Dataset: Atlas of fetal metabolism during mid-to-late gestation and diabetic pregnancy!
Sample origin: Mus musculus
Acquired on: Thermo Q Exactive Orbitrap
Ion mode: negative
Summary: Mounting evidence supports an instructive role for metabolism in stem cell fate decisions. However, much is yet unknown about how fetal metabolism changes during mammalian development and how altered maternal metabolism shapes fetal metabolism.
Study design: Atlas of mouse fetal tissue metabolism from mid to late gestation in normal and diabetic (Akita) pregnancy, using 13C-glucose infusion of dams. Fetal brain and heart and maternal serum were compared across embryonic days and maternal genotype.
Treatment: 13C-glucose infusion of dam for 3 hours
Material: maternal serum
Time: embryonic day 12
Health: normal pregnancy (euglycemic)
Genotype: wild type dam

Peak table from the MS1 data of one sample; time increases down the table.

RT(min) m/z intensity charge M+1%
19.30 120.9707 2.2e5 - -
19.30 134.9839 9.0e4 - -
19.30 294.9223 1.5e4 - -
19.30 182.9813 1.4e4 - -
19.36 194.9509 1.9e5 - -
19.36 194.9630 3.0e4 - -
19.36 652.7576 1.1e4 - -
19.41 182.9344 8.8e4 - -
19.41 182.9874 7.9e4 - -
19.41 118.9405 1.1e4 - -
19.48 436.8241 3.0e4 - -
19.48 184.9332 2.9e4 - -
19.48 416.8303 1.9e4 - -
19.48 136.9605 1.8e4 - -
19.48 264.9508 1.0e4 - -
19.54 182.8951 6.0e4 - -
19.54 184.8911 1.9e4 - -
19.54 428.8362 1.1e4 - -
19.59 354.8769 1.3e5 - -
19.59 182.9367 8.7e4 - -
19.59 498.8238 2.4e4 - -
19.59 95.0036 1.9e4 - -
19.66 254.9179 3.0e5 - -
19.66 195.9502 1.3e4 - -
19.66 389.8483 1.2e4 - -
19.66 213.1847 1.0e4 - -
19.71 78.9574 2.2e4 - -
19.71 318.8562 1.1e4 - -
19.77 256.9012 2.9e4 - -
19.77 91.0295 1.2e4 - -
19.77 352.8818 1.2e4 - -
19.77 552.7992 1.2e4 - -
19.83 414.8431 6.3e4 - -
19.83 316.8813 2.0e4 - -
19.83 337.8656 1.3e4 - -
19.89 156.9472 1.3e4 - -
19.89 352.8400 1.2e4 - -
19.95 183.0282 8.6e4 - -
19.95 184.9861 2.9e4 - -
19.95 355.8766 2.7e4 - -
19.95 492.8334 2.0e4 - -
20.01 182.9901 8.6e4 - -
20.01 274.9175 1.3e4 - -
20.01 366.8494 1.1e4 - -
20.06 336.8665 7.9e4 - -
20.12 96.9585 1.8e4 - -
20.12 375.8547 1.2e4 - -
20.12 292.8737 1.1e4 - -
20.12 209.0892 1.1e4 - -
20.12 454.8738 1.0e4 - -
20.18 173.9685 2.0e4 - -
20.18 430.8713 1.8e4 - -
20.24 182.9369 8.6e4 - -
20.24 182.8949 5.5e4 - -
20.24 184.8910 1.7e4 - -
20.24 95.0161 1.0e4 - -
20.30 332.8948 9.1e4 - -
20.30 232.9483 4.0e4 - -
20.30 270.8920 2.9e4 - -
20.30 184.9883 2.7e4 - -
20.30 174.9658 1.4e4 - -
20.30 169.0855 1.3e4 - -
20.30 237.1331 1.2e4 - -
20.36 314.8845 1.9e5 - -
20.36 254.9296 3.3e4 - -
20.36 182.9783 2.6e4 - -
20.36 182.9455 2.4e4 - -
20.42 329.9230 4.8e4 - -
20.53 154.9456 4.6e4 - -
20.53 94.9689 1.9e4 - -
20.59 182.9867 6.7e4 - -
20.65 330.8582 2.0e4 - -
20.65 492.8581 1.8e4 - -
20.65 630.7760 1.4e4 - -
20.71 415.8430 1.7e4 - -
20.71 132.9656 1.0e4 - -
20.76 182.9976 2.2e4 - -
20.76 526.8455 1.9e4 - -
20.76 196.9272 1.2e4 - -
20.82 386.8454 1.9e4 - -
20.88 414.8814 1.4e4 - -
20.88 146.9643 1.3e4 - -
20.93 182.9547 6.9e4 - -
20.93 286.0119 1.1e4 - -
20.99 256.9147 2.4e4 - -
20.99 352.8943 2.3e4 - -
20.99 338.9000 1.1e4 - -
21.05 532.8505 1.1e4 - -
21.11 354.9016 1.9e4 - -
21.11 389.8488 1.0e4 - -
21.17 94.9669 1.0e4 - -
21.22 176.9403 3.3e4 - -
21.22 198.9481 2.7e4 - -
21.22 184.9527 2.0e4 - -
21.22 234.9249 1.2e4 - -
21.28 182.9872 7.5e4 - -
21.28 182.9799 2.3e4 - -
21.28 323.8727 1.0e4 - -
21.34 547.9525 1.6e4 - -
21.45 179.0545 5.8e4 - -
21.45 333.8946 1.4e4 - -
21.51 525.9708 1.5e4 - -
21.51 94.9694 1.5e4 - -
21.57 182.9379 6.7e4 - -
21.57 184.9341 2.4e4 - -
21.63 182.9302 5.7e4 - -
21.63 184.9885 2.7e4 - -
21.63 308.0561 1.3e4 - -
21.69 183.0266 7.0e4 - -
21.69 182.9954 2.8e4 - -
21.69 372.9130 1.6e4 - -
21.74 182.8950 5.9e4 - -
21.74 356.8741 1.3e4 - -
21.80 315.8838 3.4e4 - -
21.80 255.9175 3.3e4 - -
21.80 370.8505 3.0e4 - -
21.80 232.9358 2.3e4 - -
21.80 488.8608 1.1e4 - -
21.86 330.9204 3.1e4 - -
21.86 447.9940 1.9e4 - -
21.92 154.9581 9.8e4 - -
21.92 407.9000 3.4e4 - -
21.92 252.9433 3.2e4 - -
21.92 235.9523 2.7e4 - -
21.92 566.8377 1.5e4 - -
21.97 172.9688 3.8e5 - -
21.97 448.8689 1.4e4 - -
22.09 250.9465 4.3e5 - -
22.09 328.9235 3.0e5 - -
22.09 182.9549 7.0e4 - -
22.09 251.9460 4.6e4 - -
22.09 276.9246 3.0e4 - -
22.09 184.9340 2.4e4 - -
22.09 312.9023 1.3e4 - -
22.15 154.9706 6.6e4 - -
22.15 193.0248 1.5e4 - -
22.15 436.8643 1.5e4 - -
22.15 272.9285 1.4e4 - -
22.21 191.0182 1.4e5 - -
22.21 182.9891 7.8e4 - -
22.21 393.8608 1.7e4 - -
22.21 94.9820 1.3e4 - -
22.21 366.0457 1.2e4 - -
22.21 198.9654 1.0e4 - -
22.26 101.0591 3.2e5 - -
22.32 176.9344 6.5e4 - -
22.32 370.8920 2.4e4 - -
22.32 212.9739 1.1e4 - -
22.38 292.9151 3.8e4 - -
22.38 288.0691 1.9e4 - -
22.43 198.9162 1.6e4 - -
22.43 252.9507 1.1e4 - -
22.49 243.9793 3.6e4 - -
22.49 245.9763 1.5e4 - -
22.55 82.0282 1.2e4 - -
22.60 114.9500 4.5e4 - -
22.60 83.0235 3.2e4 - -
22.60 113.0339 2.1e4 - -
22.66 109.0391 4.4e4 - -
22.66 136.0499 2.7e4 - -
22.66 125.0339 2.6e4 - -
22.66 112.9343 2.1e4 - -
22.66 148.0500 1.7e4 - -
22.66 121.0391 1.7e4 - -
22.66 122.0343 1.5e4 - -
22.66 134.0343 1.5e4 - -
22.66 107.0234 1.5e4 - -
22.66 97.0391 1.4e4 - -
22.66 95.0235 1.4e4 - -
22.66 99.0183 1.3e4 - -
22.66 92.0238 1.2e4 - -
22.66 139.0496 1.1e4 - -
22.66 110.0343 1.0e4 - -
22.66 108.0186 1.0e4 - -
22.72 400.8666 1.1e4 - -
22.77 312.0099 6.8e4 - -
22.77 290.0281 6.5e4 - -
22.77 134.9714 5.8e4 - -
22.77 272.0176 4.4e4 - -
22.77 316.0435 1.9e4 - -
22.77 234.9311 1.9e4 - -
22.77 514.7992 1.2e4 - -
22.77 417.9737 1.1e4 - -
22.77 184.9937 1.0e4 - -
22.83 392.8615 7.0e4 - -
22.83 106.0394 6.2e4 - -
22.83 94.9688 2.3e4 - -
22.83 132.0550 1.3e4 - -
22.83 355.9993 1.2e4 - -
22.83 393.9549 1.2e4 - -
22.83 300.9022 1.1e4 - -
22.89 265.1468 4.3e4 - -
22.89 291.1989 2.7e4 - -
22.89 156.9535 2.6e4 - -
22.89 430.8171 1.4e4 - -
22.94 311.1673 2.8e5 1 18
22.94 325.1827 2.6e5 1 19
22.94 235.1201 1.8e5 - -
22.94 292.1906 1.1e5 - -
22.94 297.1516 1.0e5 - -
22.94 182.8976 9.8e4 - -
22.94 339.1982 6.4e4 - -
22.94 221.1533 6.2e4 - -
22.94 183.0303 5.9e4 - -
22.94 194.9386 5.0e4 - -
22.94 269.2475 4.5e4 - -
22.94 276.1957 4.4e4 - -
22.94 264.1594 4.0e4 - -
22.94 253.1433 3.2e4 - -
22.94 148.9509 3.0e4 - -
22.94 235.1325 2.8e4 - -
22.94 277.1831 2.2e4 - -
22.94 207.1376 2.2e4 - -
22.94 305.2145 2.0e4 - -
22.94 234.1486 1.9e4 - -
23.00 235.1802 1.3e5 1 16
23.00 189.1301 1.3e5 - -
23.00 232.9233 6.7e4 - -
23.00 154.9456 6.6e4 - -
23.00 490.8717 6.5e4 - -
23.00 173.9560 5.6e4 - -
23.00 492.8691 5.1e4 - -
23.00 632.1700 4.2e4 1 41
23.00 488.8751 3.9e4 - -
23.00 174.9531 3.8e4 - -
23.00 160.0750 3.3e4 - -
23.00 184.8925 3.1e4 - -
23.00 248.1643 2.8e4 - -
23.00 94.9542 2.8e4 - -
23.00 226.1796 2.8e4 - -
23.00 123.9004 2.7e4 - -
23.00 236.1644 2.6e4 - -
23.00 361.2586 2.2e4 - -
23.00 329.2866 2.1e4 - -
23.00 278.1861 1.9e4 - -
23.00 195.1013 1.9e4 - -
23.00 485.1315 1.1e4 - -
23.05 182.9547 8.9e4 - -
23.05 235.9522 5.3e4 - -
23.05 247.1804 3.8e4 - -
23.05 248.9720 3.3e4 - -
23.05 133.0641 3.2e4 - -
23.05 184.9508 2.9e4 - -
23.05 208.9332 2.9e4 - -
23.05 408.8988 1.7e4 - -
23.05 167.0808 1.5e4 - -
23.05 388.8900 1.5e4 - -
23.05 111.0071 1.5e4 - -
23.05 117.9270 1.3e4 - -
23.05 118.9560 1.2e4 - -
23.05 496.8349 1.1e4 - -
23.05 219.0875 1.1e4 - -
23.11 101.0592 4.3e5 - -
23.11 406.9005 1.4e5 - -
23.11 194.9044 1.1e5 - -
23.11 182.9871 8.8e4 - -
23.11 137.9389 8.1e4 - -
23.11 233.1898 4.8e4 - -
23.11 484.8773 2.8e4 - -
23.11 272.8820 2.7e4 - -
23.11 163.1111 2.6e4 - -
23.11 167.1173 2.4e4 - -
23.11 221.1809 2.2e4 - -
23.11 219.1389 2.1e4 - -
23.11 174.9455 1.9e4 - -
23.11 414.8738 1.9e4 - -
23.11 195.9043 1.8e4 - -
23.11 510.8734 1.7e4 - -
23.11 252.9230 1.5e4 - -
23.11 118.0073 1.4e4 - -
23.11 432.8967 1.3e4 - -
23.11 171.9989 1.2e4 - -
23.11 77.9680 1.1e4 - -
23.16 191.0181 2.7e5 1 20
23.16 76.9684 1.5e5 - -
23.16 95.9785 1.5e5 - -
23.16 96.9758 1.1e5 - -
23.16 182.9349 1.1e5 - -
23.16 183.0281 1.0e5 - -
23.16 182.9558 9.5e4 - -
23.16 411.0878 7.8e4 1 20
23.16 95.0033 3.8e4 - -
23.16 184.9314 3.5e4 - -
23.16 166.1090 1.8e4 - -
23.16 147.0283 1.6e4 - -
23.16 167.0521 1.6e4 - -
23.16 183.0798 1.5e4 - -
23.16 210.9302 1.1e4 - -
23.16 427.9631 1.1e4 - -
23.16 194.0282 1.0e4 - -
23.22 343.0618 5.5e4 - -
23.22 329.0288 2.7e4 - -
23.22 182.9438 2.7e4 - -
23.22 164.0098 2.5e4 - -
23.22 310.9008 1.8e4 - -
23.22 315.0400 1.6e4 - -
23.22 313.0513 1.3e4 - -
23.22 376.8891 1.3e4 - -
23.22 396.0235 1.2e4 - -
23.22 219.2096 1.1e4 - -
23.22 233.9229 1.1e4 - -
23.28 184.9663 6.5e4 - -
23.28 120.0438 4.0e4 - -
23.28 136.0388 1.1e4 - -
23.33 101.0591 4.4e5 - -
23.39 359.8784 1.1e4 - -
23.51 336.8969 9.0e4 1 24
23.51 291.0821 5.9e4 - -
23.51 184.9517 2.8e4 - -
23.51 396.8633 1.2e4 - -
23.57 335.9006 2.3e4 - -
23.57 169.0854 1.4e4 - -
23.62 139.9364 1.4e4 - -
23.62 341.9979 1.1e4 - -
23.62 182.9259 1.1e4 - -
23.69 135.9434 2.2e5 - -
23.69 114.9346 6.3e4 - -
23.69 116.9328 3.1e4 - -
23.69 96.9832 2.7e4 - -
23.74 101.0591 4.6e5 - -
23.74 184.8943 3.2e4 - -
23.74 94.9549 3.1e4 - -
23.74 184.9259 1.1e4 - -
23.80 171.4975 3.9e4 - -
23.80 344.9964 2.1e4 - -
23.80 380.8607 1.1e4 - -
23.86 137.0259 2.7e4 - -
23.86 436.8552 1.4e4 - -
23.86 439.8737 1.1e4 - -
23.86 99.0066 1.0e4 - -
23.92 182.9902 1.1e5 - -
23.92 183.0263 8.1e4 - -
23.92 344.0041 4.7e4 - -
23.92 184.9866 4.0e4 - -
23.92 94.9891 3.7e4 - -
23.92 184.9427 1.1e4 - -
23.98 343.9932 1.5e5 - -
23.98 182.8963 1.3e5 - -
23.98 184.8925 4.0e4 - -
23.98 94.9543 3.3e4 - -
23.98 182.9460 3.1e4 - -
23.98 165.9957 2.1e4 - -
23.98 166.0451 1.5e4 - -
24.04 101.0591 4.8e5 - -
24.04 182.9796 3.4e4 - -
24.04 167.0521 1.8e4 - -
24.04 518.8473 1.0e4 - -
24.10 94.9694 3.0e4 - -
24.10 169.1332 1.1e4 - -
24.10 261.1120 1.1e4 - -
24.17 166.0310 1.8e4 - -
24.17 126.0908 1.1e4 - -
24.22 182.9364 1.3e5 - -
24.22 94.9913 7.4e4 - -
24.22 184.9327 4.2e4 - -
24.22 184.9517 3.0e4 - -
24.22 173.4954 1.1e4 - -
24.22 279.2510 1.0e4 - -
24.28 379.9072 1.8e4 - -
24.28 169.0854 1.4e4 - -
24.34 440.8702 2.2e4 - -
24.46 182.9874 1.1e5 - -
24.46 182.9542 9.0e4 - -
24.46 184.9512 3.0e4 - -
24.46 184.9945 1.2e4 - -
24.46 271.2267 1.0e4 - -
24.52 182.9963 4.3e4 - -
24.52 182.9792 3.5e4 - -
24.52 94.9688 3.1e4 - -
24.52 184.9771 1.1e4 - -
24.58 169.0855 1.8e4 - -
24.58 184.9423 1.0e4 - -
24.64 166.0600 1.5e4 - -
24.64 381.9034 1.1e4 - -
24.82 182.9890 1.2e5 - -
24.82 95.0039 2.5e4 - -
24.82 215.0659 1.3e4 - -
24.88 183.0273 1.1e5 - -
24.88 94.9908 3.5e4 - -
24.88 166.0756 2.0e4 - -
24.88 184.9260 1.2e4 - -
24.94 185.0271 3.8e4 - -
24.94 320.9371 1.0e4 - -
25.06 182.9361 1.2e5 - -
25.12 182.9970 3.1e4 - -
25.12 199.0595 1.1e4 - -
25.18 166.0307 2.1e4 - -
25.18 228.1241 1.0e4 - -
25.24 182.9908 1.0e5 - -
25.24 158.9101 1.4e4 - -
25.30 94.9914 3.8e4 - -
25.30 167.0521 1.7e4 - -
25.30 239.1105 1.0e4 - -
25.36 480.8624 1.1e4 - -
25.41 182.9334 8.9e4 - -
25.41 184.9882 4.0e4 - -
25.41 184.9298 2.9e4 - -
25.47 183.0283 1.1e5 - -
25.47 185.0257 3.8e4 - -
25.47 182.9274 2.7e4 - -
